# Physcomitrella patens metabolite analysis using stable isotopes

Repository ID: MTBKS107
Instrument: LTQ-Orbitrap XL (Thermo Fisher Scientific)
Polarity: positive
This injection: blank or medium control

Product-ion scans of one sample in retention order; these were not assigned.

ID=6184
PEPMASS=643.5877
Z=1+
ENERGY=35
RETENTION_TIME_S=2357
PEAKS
205.0338 = 4
211.0645 = 6
267.2014 = 29
339.0228 = 10
349.2122 = 7
356.3248 = 4
365.1386 = 5
370.8026 = 5
387.7687 = 5
391.2950 = 26
422.1786 = 4
454.7556 = 8
483.4545 = 15
507.1490 = 5
509.3465 = 49
517.9014 = 16
523.4899 = 9
527.1255 = 5
531.5287 = 100
538.3563 = 13
545.3963 = 11
565.4172 = 7
579.8046 = 10
584.2971 = 10
593.6902 = 3
596.8661 = 4
601.8718 = 40
608.6919 = 10
609.6851 = 3
612.1389 = 16
625.2947 = 67
634.2257 = 26

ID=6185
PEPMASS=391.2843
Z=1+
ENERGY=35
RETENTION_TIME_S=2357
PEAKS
149.0835 = 100
150.0732 = 24
167.0900 = 24
168.0839 = 7
177.2033 = 1
195.1902 = 4
259.2885 = 3
278.9410 = 32
279.9565 = 12
329.1035 = 1
342.1174 = 4
343.1309 = 6
350.7806 = 2
351.3819 = 2
361.2577 = 2
371.3254 = 3
373.3363 = 2
374.1286 = 2
379.6626 = 2

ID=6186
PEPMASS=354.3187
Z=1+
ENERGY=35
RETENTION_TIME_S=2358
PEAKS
129.1681 = 2
267.0076 = 1
295.1841 = 8
313.1228 = 100
330.9590 = 50
336.1420 = 3
345.1710 = 1

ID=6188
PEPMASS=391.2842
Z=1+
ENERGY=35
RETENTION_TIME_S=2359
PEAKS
149.0750 = 100
167.0572 = 22
259.7737 = 5
278.1890 = 3
279.0124 = 32
341.2388 = 9
342.2751 = 2
359.1128 = 2
370.4284 = 2
372.8965 = 1

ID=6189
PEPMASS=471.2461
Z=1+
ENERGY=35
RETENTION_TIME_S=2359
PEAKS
177.0061 = 11
195.0092 = 4
218.0005 = 57
220.0926 = 2
229.0570 = 1
233.9684 = 2
247.7926 = 2
384.1287 = 6
415.1467 = 2
429.9438 = 100
445.1358 = 1
446.0101 = 3
447.1002 = 13
447.8246 = 10

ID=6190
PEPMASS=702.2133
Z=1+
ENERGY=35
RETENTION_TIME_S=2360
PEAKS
207.1575 = 12
223.0750 = 10
249.2355 = 3
250.7433 = 7
267.1043 = 17
281.0673 = 21
295.3123 = 4
297.0937 = 15
309.8904 = 6
323.1468 = 4
324.9417 = 7
341.0153 = 43
355.0610 = 33
370.9037 = 25
404.2883 = 5
415.3066 = 4
428.4258 = 22
429.0366 = 100
433.3051 = 4
443.8254 = 10
444.9829 = 95
449.3119 = 4
499.1414 = 6
514.2434 = 4
571.8200 = 4
585.5229 = 6
589.5799 = 12
609.3547 = 4
648.5453 = 3
650.4615 = 9
665.6132 = 17
666.3768 = 73
680.5021 = 4
683.3895 = 21
684.5579 = 12
685.2475 = 5

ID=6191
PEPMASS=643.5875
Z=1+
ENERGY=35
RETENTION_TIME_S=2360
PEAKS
206.9681 = 12
250.8272 = 11
265.0823 = 12
309.3551 = 17
335.0046 = 11
356.3010 = 47
362.8580 = 16
369.4305 = 11
371.2827 = 26
373.1301 = 16
397.6957 = 13
407.8217 = 18
412.8364 = 12
421.2198 = 15
429.8053 = 17
437.3771 = 15
443.3699 = 21
469.0745 = 23
475.3328 = 32
477.7608 = 24
479.3632 = 46
483.3986 = 23
510.3973 = 18
518.1921 = 22
531.4485 = 68
539.0775 = 9
545.4841 = 42
576.4096 = 26
583.5327 = 70
591.3117 = 16
592.5967 = 19
596.4813 = 24
602.1527 = 29
607.7033 = 52
625.5695 = 100
626.8946 = 10

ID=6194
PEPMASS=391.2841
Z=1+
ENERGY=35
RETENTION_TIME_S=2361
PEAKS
149.0807 = 100
167.0094 = 23
259.1757 = 1
259.8215 = 4
278.3036 = 4
278.9272 = 30
341.2515 = 7
342.2215 = 2
359.0238 = 2
369.9960 = 3
372.2315 = 1

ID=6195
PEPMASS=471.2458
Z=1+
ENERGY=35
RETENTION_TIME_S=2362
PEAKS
177.0298 = 11
194.9975 = 3
217.9329 = 61
220.0492 = 4
229.1085 = 1
234.0929 = 3
247.7806 = 2
261.2343 = 2
261.9757 = 1
275.8400 = 1
313.3695 = 1
384.1657 = 6
415.3161 = 2
424.9019 = 2
429.9696 = 100
446.3152 = 5
447.5048 = 20
453.1102 = 1

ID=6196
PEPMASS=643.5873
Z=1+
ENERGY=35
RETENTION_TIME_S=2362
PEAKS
207.1761 = 7
223.1840 = 9
245.2127 = 9
265.7736 = 12
279.2384 = 23
281.0106 = 6
312.2361 = 5
340.9376 = 10
355.2769 = 8
356.0502 = 7
371.1317 = 54
388.9238 = 18
429.1968 = 24
431.4774 = 15
453.0953 = 25
454.3450 = 11
471.5658 = 14
490.0735 = 6
520.3608 = 4
537.0266 = 17
545.3917 = 22
562.5572 = 14
576.4962 = 7
586.0917 = 14
593.5364 = 4
594.3039 = 23
597.4455 = 20
600.4703 = 17
604.9448 = 6
606.6409 = 23
608.8523 = 26
612.0625 = 26
623.2078 = 12
625.1681 = 100
626.1047 = 17
627.0732 = 17

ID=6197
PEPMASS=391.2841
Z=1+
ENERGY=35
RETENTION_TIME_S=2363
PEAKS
123.1471 = 1
149.0619 = 100
150.1735 = 27
166.9969 = 22
168.1045 = 4
195.1147 = 4
259.1292 = 4
279.0486 = 28
280.0666 = 8
341.2310 = 1
342.4250 = 5
343.2403 = 3
345.9921 = 1
351.2413 = 3
360.8640 = 3
370.4140 = 3
371.1720 = 1
373.3159 = 2

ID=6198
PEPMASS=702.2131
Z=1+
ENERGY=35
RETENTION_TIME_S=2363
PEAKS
223.2184 = 9
267.0898 = 19
281.2133 = 13
296.9897 = 10
298.7800 = 3
325.1908 = 3
340.1377 = 3
341.0751 = 35
355.0421 = 30
358.3934 = 6
370.4116 = 10
371.0530 = 24
373.9465 = 4
375.2972 = 3
429.0186 = 100
432.9356 = 2
444.9779 = 62
463.2432 = 3
481.3946 = 5
503.2318 = 3
514.2429 = 3
518.4880 = 4
589.3605 = 30
604.6299 = 9
621.2189 = 4
648.9673 = 3
652.9238 = 4
657.1525 = 6
658.1938 = 3
660.8672 = 4
665.3433 = 7
666.5611 = 65
673.8641 = 3
682.7528 = 3
683.7089 = 24
684.5142 = 3

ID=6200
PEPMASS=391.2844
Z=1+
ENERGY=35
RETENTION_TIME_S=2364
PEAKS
149.0750 = 100
167.0383 = 22
260.1400 = 4
260.7699 = 5
278.8563 = 34
341.2205 = 7
342.2198 = 2
359.1143 = 2
369.8983 = 4

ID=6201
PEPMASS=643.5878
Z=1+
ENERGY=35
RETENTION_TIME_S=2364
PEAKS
220.2619 = 3
223.1179 = 7
240.9901 = 12
249.1980 = 14
287.0318 = 5
334.9260 = 4
341.1567 = 13
390.8561 = 12
400.0994 = 6
407.9903 = 9
455.3955 = 10
470.9574 = 9
475.4839 = 6
522.0982 = 10
525.0414 = 11
531.3754 = 100
545.7429 = 35
548.7358 = 15
549.3483 = 15
554.0272 = 3
561.5728 = 3
563.2981 = 8
569.7595 = 13
579.9200 = 8
581.9182 = 5
582.6085 = 9
592.9844 = 4
593.8276 = 9
595.1413 = 12
602.1998 = 9
607.3725 = 32
611.7692 = 20
613.9130 = 6
625.5555 = 65
628.9466 = 6
633.5029 = 16

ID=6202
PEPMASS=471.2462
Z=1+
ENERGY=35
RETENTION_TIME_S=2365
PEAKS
177.0193 = 11
194.9788 = 2
217.9613 = 58
220.0466 = 3
229.0183 = 2
233.8407 = 3
243.2275 = 1
258.1697 = 1
289.3259 = 1
308.2487 = 1
313.8128 = 1
384.2546 = 5
415.2088 = 2
424.4300 = 1
425.0948 = 1
429.9013 = 100
445.2384 = 1
445.9406 = 3
447.3623 = 25
452.5357 = 1
453.3397 = 1
455.8535 = 2

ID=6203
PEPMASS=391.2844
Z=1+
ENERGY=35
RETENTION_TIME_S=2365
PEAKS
121.0819 = 1
149.0795 = 100
150.1262 = 27
167.0609 = 24
168.1288 = 5
195.0527 = 3
235.1174 = 1
259.0835 = 2
260.0446 = 10
260.9416 = 6
261.7580 = 2
278.9737 = 25
279.9758 = 13
303.0189 = 1
341.2214 = 1
342.2241 = 5
343.2220 = 4
351.2089 = 4
361.2494 = 2
370.6644 = 1
371.4160 = 2
373.4212 = 2
374.3067 = 3
375.1660 = 2

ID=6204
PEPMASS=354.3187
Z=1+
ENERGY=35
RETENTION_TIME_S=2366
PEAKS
111.0566 = 1
129.0257 = 3
267.0265 = 3
295.2038 = 9
313.2077 = 100
330.3972 = 8
331.0198 = 44
336.2183 = 2

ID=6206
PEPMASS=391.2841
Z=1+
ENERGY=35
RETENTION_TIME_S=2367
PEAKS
149.0668 = 100
167.0703 = 21
260.2517 = 14
278.8615 = 34
341.2686 = 6
342.2244 = 1
359.2263 = 2
369.7075 = 3

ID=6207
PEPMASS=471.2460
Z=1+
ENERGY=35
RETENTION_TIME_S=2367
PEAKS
177.0347 = 10
195.0095 = 2
218.0469 = 54
220.0704 = 3
229.2527 = 2
233.9242 = 2
247.9087 = 1
257.7698 = 1
258.7911 = 1
261.8248 = 2
275.7078 = 2
384.2019 = 5
412.2492 = 1
415.3791 = 2
425.2237 = 2
429.9414 = 100
445.2071 = 2
446.6853 = 8
447.6585 = 19
453.2889 = 1

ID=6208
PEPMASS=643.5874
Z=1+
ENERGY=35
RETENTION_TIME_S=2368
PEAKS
207.2606 = 13
260.9338 = 30
329.9799 = 24
330.9559 = 41
334.8702 = 21
339.8164 = 44
365.8044 = 21
376.9252 = 20
382.7640 = 15
385.3941 = 21
389.1436 = 15
409.2327 = 15
412.3655 = 11
427.1161 = 22
436.0687 = 11
447.2277 = 18
469.3705 = 29
495.0433 = 14
509.3998 = 28
513.3146 = 29
519.4681 = 22
529.2623 = 21
531.3714 = 91
535.3441 = 14
545.3351 = 23
589.2393 = 49
598.0992 = 12
602.7099 = 32
607.2598 = 16
608.5867 = 29
621.8176 = 40
622.8378 = 30
623.5057 = 19
625.2726 = 100
628.0205 = 12
634.7413 = 17

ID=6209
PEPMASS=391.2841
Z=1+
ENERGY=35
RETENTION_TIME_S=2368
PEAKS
149.1062 = 100
150.1549 = 24
167.0438 = 20
168.1680 = 8
195.2267 = 3
259.8591 = 4
260.7340 = 9
278.9187 = 29
279.9820 = 16
342.3179 = 4
343.3171 = 4
351.1475 = 4
360.0230 = 1
360.8456 = 2
371.3069 = 4
374.3681 = 3

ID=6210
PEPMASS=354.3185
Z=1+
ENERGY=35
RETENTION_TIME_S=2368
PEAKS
267.0381 = 2
295.1339 = 8
313.1714 = 100
331.0329 = 46
336.2477 = 4
338.1333 = 1

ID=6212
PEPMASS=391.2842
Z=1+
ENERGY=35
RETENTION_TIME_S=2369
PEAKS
149.0657 = 100
167.1025 = 21
195.1716 = 1
278.2445 = 4
279.0424 = 31
341.1605 = 9
342.2633 = 1
358.9842 = 2
369.9505 = 3
373.2315 = 1

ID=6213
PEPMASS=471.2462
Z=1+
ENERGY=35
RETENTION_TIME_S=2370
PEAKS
176.9319 = 11
194.9149 = 2
217.9780 = 63
219.9585 = 4
229.0531 = 1
234.0355 = 1
243.0661 = 1
247.7677 = 3
275.8480 = 1
299.2155 = 1
308.1698 = 1
327.2700 = 1
384.1137 = 6
415.2134 = 3
424.7614 = 2
429.4935 = 15
430.1387 = 100
445.4561 = 3
446.2768 = 3
447.3560 = 25
453.3500 = 2
455.9695 = 2

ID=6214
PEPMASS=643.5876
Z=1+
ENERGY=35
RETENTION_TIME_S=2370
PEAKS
215.1187 = 8
225.1418 = 14
228.9582 = 5
288.2449 = 4
305.0529 = 15
316.0429 = 4
317.2548 = 3
347.2617 = 8
348.3760 = 24
354.7443 = 21
356.3284 = 8
371.3012 = 3
406.7846 = 6
415.8029 = 11
428.7234 = 11
432.3273 = 5
443.2715 = 6
467.3189 = 5
531.4943 = 100
538.0330 = 9
540.3829 = 16
550.1860 = 7
563.0105 = 16
574.4854 = 10
590.2634 = 7
594.8757 = 10
601.5966 = 3
602.2755 = 3
612.1660 = 9
625.1485 = 47
626.5106 = 27

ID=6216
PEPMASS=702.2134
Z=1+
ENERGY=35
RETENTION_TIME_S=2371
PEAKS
207.1597 = 4
223.1025 = 17
250.9994 = 10
265.0970 = 7
267.0846 = 16
277.2947 = 3
281.0672 = 20
292.2339 = 5
296.8872 = 3
324.9089 = 6
341.0953 = 27
355.0741 = 36
367.4403 = 4
371.0377 = 61
389.2225 = 4
428.4753 = 11
429.1069 = 88
432.8856 = 4
444.9913 = 100
452.0051 = 3
474.0695 = 4
475.4053 = 3
503.1979 = 9
522.9688 = 4
576.5156 = 8
589.4268 = 28
603.1252 = 6
650.9093 = 3
652.8675 = 6
655.0414 = 3
665.5889 = 17
666.4493 = 58
671.3846 = 4
681.0798 = 3
683.5141 = 11
685.1024 = 3

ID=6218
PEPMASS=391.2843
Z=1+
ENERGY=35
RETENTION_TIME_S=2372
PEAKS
149.0689 = 100
167.0401 = 20
259.0984 = 2
259.8332 = 3
278.9273 = 35
341.2554 = 8
342.2037 = 1
359.1185 = 1
369.9671 = 3
370.9663 = 1

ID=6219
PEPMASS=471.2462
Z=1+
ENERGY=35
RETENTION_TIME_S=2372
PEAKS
177.0361 = 13
195.0724 = 3
217.9879 = 53
219.9111 = 2
233.8689 = 3
243.2397 = 1
248.0750 = 2
258.2318 = 1
261.2858 = 1
262.0483 = 2
317.3964 = 1
373.2039 = 1
383.8099 = 2
384.4499 = 3
415.2651 = 1
424.8764 = 2
429.9522 = 100
445.4867 = 2
446.7712 = 9
447.7278 = 17
452.4483 = 2

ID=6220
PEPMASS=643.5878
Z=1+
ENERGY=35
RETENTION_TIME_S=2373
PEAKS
224.1318 = 10
300.3602 = 24
312.1799 = 10
343.1061 = 12
355.8691 = 33
367.0307 = 15
368.3749 = 21
371.3011 = 12
372.0192 = 9
391.1369 = 15
415.3361 = 13
421.4220 = 13
435.3232 = 31
445.3529 = 24
458.4028 = 13
471.4648 = 11
477.7441 = 27
531.1345 = 16
532.6672 = 12
537.6028 = 30
544.9166 = 24
550.3539 = 14
555.1476 = 21
583.3936 = 9
587.0366 = 12
590.1309 = 31
594.6222 = 46
599.2774 = 17
600.4312 = 15
602.0567 = 18
607.4223 = 18
608.6974 = 11
620.3168 = 28
624.7212 = 100
626.8763 = 12
633.5405 = 26

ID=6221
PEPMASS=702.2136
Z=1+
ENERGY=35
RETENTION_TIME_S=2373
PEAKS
223.0306 = 8
251.0233 = 4
265.1151 = 8
267.2206 = 6
281.2358 = 38
297.0815 = 20
325.0513 = 21
341.2397 = 40
355.0607 = 31
358.7133 = 12
367.3558 = 4
369.0753 = 7
370.9263 = 65
391.0505 = 4
395.2715 = 4
407.6824 = 7
428.9866 = 100
432.4000 = 4
445.0511 = 63
457.1255 = 7
503.2491 = 4
518.9727 = 13
534.4367 = 7
564.2658 = 5
585.1138 = 5
589.4030 = 28
590.6958 = 6
613.3110 = 5
665.3367 = 4
665.9453 = 15
666.7073 = 76
669.3527 = 8
682.6425 = 10
683.6353 = 20
684.4508 = 10
686.0089 = 5

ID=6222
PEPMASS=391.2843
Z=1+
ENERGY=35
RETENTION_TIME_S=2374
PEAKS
149.0334 = 100
150.1441 = 21
167.0054 = 22
168.1370 = 6
195.0762 = 3
259.2829 = 3
259.9972 = 6
260.7469 = 7
278.9997 = 25
279.9331 = 12
342.3199 = 4
343.2741 = 3
351.2417 = 3
361.0293 = 2
368.9506 = 1
371.3635 = 6
373.1813 = 2
374.3164 = 3

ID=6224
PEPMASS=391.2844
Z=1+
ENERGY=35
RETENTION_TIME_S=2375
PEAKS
149.0768 = 100
167.0110 = 23
258.9731 = 2
279.0905 = 26
341.2614 = 9
342.3266 = 2
359.0580 = 3
369.6710 = 2
370.4403 = 2

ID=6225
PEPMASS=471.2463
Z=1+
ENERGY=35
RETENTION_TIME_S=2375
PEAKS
177.0051 = 12
195.0343 = 2
217.9888 = 60
219.9662 = 2
228.9177 = 2
233.7678 = 2
248.0129 = 2
258.2830 = 1
275.7254 = 1
384.0575 = 6
415.3125 = 2
424.8071 = 2
429.9442 = 100
446.0956 = 4
446.9770 = 9
447.7453 = 13
453.2631 = 1
456.0896 = 2

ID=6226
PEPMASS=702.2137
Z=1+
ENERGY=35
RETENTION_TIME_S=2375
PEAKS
207.1016 = 15
223.1830 = 8
265.0817 = 2
267.0968 = 7
281.1380 = 10
284.9965 = 2
296.9861 = 18
325.0120 = 3
341.2584 = 23
355.1122 = 19
370.8912 = 42
429.0389 = 100
430.1504 = 2
431.1417 = 3
445.0015 = 70
446.8902 = 4
451.3522 = 2
464.8138 = 2
503.2029 = 7
536.7534 = 2
557.4372 = 4
572.6413 = 2
589.3027 = 15
590.9810 = 3
603.4307 = 4
604.5872 = 1
617.5735 = 3
620.2136 = 2
637.1103 = 3
656.1616 = 8
666.1480 = 29
666.8647 = 31
682.1843 = 2
683.1322 = 12
684.3256 = 12
685.7805 = 2

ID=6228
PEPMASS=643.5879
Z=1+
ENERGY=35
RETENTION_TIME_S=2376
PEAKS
207.0646 = 16
209.2094 = 12
246.3098 = 8
267.0599 = 10
293.2819 = 10
297.1943 = 31
329.1113 = 10
333.2105 = 12
335.3756 = 16
341.0585 = 8
354.7723 = 12
356.2596 = 11
369.0364 = 56
371.9916 = 14
380.3654 = 15
381.6760 = 22
383.0830 = 17
445.7123 = 22
458.0231 = 11
480.1749 = 8
497.5928 = 21
510.1615 = 12
517.1719 = 25
518.9713 = 13
531.4531 = 100
545.4089 = 29
558.1321 = 23
576.2453 = 9
579.8055 = 24
584.9970 = 25
594.3091 = 8
602.1343 = 26
612.7181 = 26
622.9584 = 24
625.0616 = 87
625.6956 = 84

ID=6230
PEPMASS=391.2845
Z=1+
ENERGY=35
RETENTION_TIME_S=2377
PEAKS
149.0547 = 100
167.0603 = 24
259.3191 = 3
279.0893 = 29
341.2628 = 7
342.2195 = 2
358.9411 = 2
369.7056 = 2
370.4434 = 2
373.1895 = 1

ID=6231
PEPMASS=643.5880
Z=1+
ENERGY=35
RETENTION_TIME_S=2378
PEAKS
224.2435 = 4
236.8707 = 6
263.0687 = 24
313.1462 = 4
331.0323 = 20
335.0288 = 22
351.9166 = 4
369.2761 = 12
403.3463 = 7
405.4875 = 4
411.2626 = 10
416.6830 = 4
431.2437 = 8
437.3908 = 3
453.2153 = 5
482.8184 = 6
489.3292 = 8
494.4648 = 13
499.0531 = 9
511.1620 = 10
512.8010 = 14
529.5048 = 30
531.3180 = 77
542.1973 = 8
545.4854 = 5
550.9389 = 9
569.4288 = 4
570.4942 = 12
583.5967 = 4
598.0829 = 15
608.2005 = 32
615.9376 = 8
616.6461 = 9
625.2448 = 100
625.9435 = 27

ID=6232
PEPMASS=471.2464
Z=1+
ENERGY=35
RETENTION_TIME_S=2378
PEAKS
176.9749 = 11
195.0163 = 2
217.9480 = 59
219.9946 = 3
229.1029 = 1
233.8988 = 3
243.1809 = 1
247.9262 = 2
384.0761 = 8
415.2887 = 2
424.8464 = 3
429.9626 = 100
445.4848 = 1
446.2219 = 3
446.9740 = 7
447.7301 = 14
452.8448 = 2

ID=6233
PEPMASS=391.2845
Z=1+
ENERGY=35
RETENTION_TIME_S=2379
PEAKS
149.0764 = 100
150.1219 = 20
166.9857 = 24
168.0807 = 5
177.1666 = 1
195.2207 = 3
260.3208 = 9
278.8738 = 29
280.0221 = 10
303.0774 = 1
342.2980 = 4
343.3176 = 3
351.3202 = 4
370.8638 = 5
373.2424 = 2

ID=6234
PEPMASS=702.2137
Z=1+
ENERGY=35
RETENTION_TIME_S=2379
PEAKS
207.0573 = 4
223.0321 = 6
249.0696 = 5
267.1209 = 11
281.1570 = 25
297.0005 = 12
297.8154 = 4
298.7644 = 4
314.3419 = 5
341.1609 = 31
355.0616 = 35
358.0720 = 7
370.9003 = 46
381.0286 = 4
428.3712 = 5
429.1020 = 100
431.2930 = 4
444.8544 = 64
445.7978 = 5
460.0460 = 4
519.1430 = 6
589.3681 = 38
595.1656 = 5
611.6989 = 5
613.4282 = 6
621.6822 = 7
624.0135 = 5
642.5286 = 7
650.4893 = 5
661.0337 = 5
666.4896 = 68
667.1544 = 7
682.9893 = 4
683.6401 = 14
684.3290 = 4
685.0968 = 8
